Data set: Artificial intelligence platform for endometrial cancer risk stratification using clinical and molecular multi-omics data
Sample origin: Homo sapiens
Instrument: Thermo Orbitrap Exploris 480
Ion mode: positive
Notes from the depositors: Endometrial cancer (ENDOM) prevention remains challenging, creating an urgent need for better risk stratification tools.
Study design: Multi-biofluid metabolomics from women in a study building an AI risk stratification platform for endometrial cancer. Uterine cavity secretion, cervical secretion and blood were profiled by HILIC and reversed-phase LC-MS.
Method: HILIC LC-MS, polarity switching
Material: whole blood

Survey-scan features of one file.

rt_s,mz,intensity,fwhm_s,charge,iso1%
407,93.669,5.6e6,12,-,-
407,732.498,5.2e6,11,-,-
407,949.486,5.1e6,10,-,-
407,1007.528,4.1e6,9,-,-
407,1048.529,3.8e6,7,-,-
407,228.022,3.4e6,18,-,-
407,1083.969,3.4e6,11,-,-
407,1105.003,2.7e6,8,-,-
407,956.971,2.3e6,14,-,-
407,310.025,1.9e6,14,-,-
407,1072.990,1.8e6,5,-,-
407,121.004,1.5e6,5,-,-
407,75.558,1.4e6,9,-,-
408,796.958,6.1e6,15,-,-
408,526.988,6.0e6,11,-,-
408,87.220,3.5e6,9,-,-
408,662.475,3.1e6,13,-,-
408,1153.991,2.9e6,13,2,71
408,244.954,2.9e6,13,-,-
408,281.994,2.6e6,5,-,-
408,299.009,2.6e6,12,-,-
408,736.970,2.4e6,10,-,-
408,1055.952,2.2e6,14,-,-
408,818.975,1.7e6,7,-,-
408,446.000,1.6e6,4,-,-
408,104.988,1.2e6,15,-,-
409,1043.472,5.8e6,3,-,-
409,814.499,5.0e6,10,-,-
409,254.983,4.5e6,22,-,-
409,540.973,3.8e6,13,-,-
409,1089.531,3.7e6,7,-,-
409,609.493,2.6e6,12,-,-
409,780.985,2.3e6,13,-,-
409,1183.011,1.8e6,7,-,-
409,778.993,1.7e6,11,-,-
409,353.006,1.6e6,19,-,-
409,826.482,5.8e6,12,-,-
409,1136.952,4.7e6,15,-,-
409,673.954,3.9e6,16,-,-
409,966.527,3.9e6,11,-,-
409,281.096,3.3e6,9,-,-
409,1091.034,3.2e6,11,-,-
409,1002.468,2.6e6,12,-,-
409,715.456,2.3e6,15,-,-
409,269.023,2.1e6,19,-,-
409,294.964,1.7e6,31,-,-
409,764.025,1.6e6,5,-,-
409,712.085,1.6e6,6,-,-
410,1071.988,5.5e6,12,-,-
410,390.994,5.5e6,7,-,-
410,221.019,4.5e6,9,-,-
410,704.979,3.6e6,14,-,-
410,362.095,3.4e6,8,-,-
410,632.953,3.3e6,11,-,-
410,96.332,3.1e6,11,-,-
410,497.965,2.2e6,16,-,-
410,777.994,1.6e6,14,-,-
410,690.108,1.4e6,9,-,-
410,739.983,1.2e6,6,-,-
410,603.931,1.1e6,5,-,-
410,785.480,5.6e6,13,-,-
410,742.967,3.5e6,15,-,-
410,384.073,3.2e6,7,-,-
410,1101.512,2.6e6,10,-,-
410,550.950,2.5e6,18,-,-
410,539.470,2.3e6,7,-,-
410,824.970,2.0e6,15,-,-
410,608.105,2.0e6,7,-,-
410,1049.030,1.9e6,9,-,-
410,106.997,1.8e6,26,-,-
410,674.993,1.6e6,5,-,-
410,630.082,1.6e6,5,-,-
410,258.111,1.6e6,8,-,-
410,897.045,1.2e6,7,-,-
411,920.465,4.3e6,13,-,-
411,629.037,4.1e6,5,-,-
411,727.939,3.3e6,16,-,-
411,1124.971,3.1e6,9,-,-
411,1095.952,2.9e6,13,-,-
411,990.987,2.6e6,11,-,-
411,802.521,2.1e6,9,-,-
411,815.037,1.7e6,13,-,-
411,548.080,1.7e6,9,-,-
411,458.969,1.5e6,11,-,-
411,385.026,1.4e6,5,-,-
412,547.036,4.1e6,4,-,-
412,797.460,3.4e6,9,-,-
412,591.951,3.0e6,25,-,-
412,891.946,2.9e6,16,-,-
412,198.085,2.0e6,8,-,-
413,849.939,3.2e6,5,-,-
413,187.006,2.1e6,6,-,-
413,198.974,5.2e6,8,-,-
413,1034.513,1.4e6,4,-,-
414,829.004,4.8e6,7,1,51
414,664.999,4.6e6,7,2,61
414,911.007,4.3e6,7,1,62
414,788.002,4.0e6,5,2,67
414,870.006,3.9e6,5,-,-
414,922.990,3.8e6,5,1,44
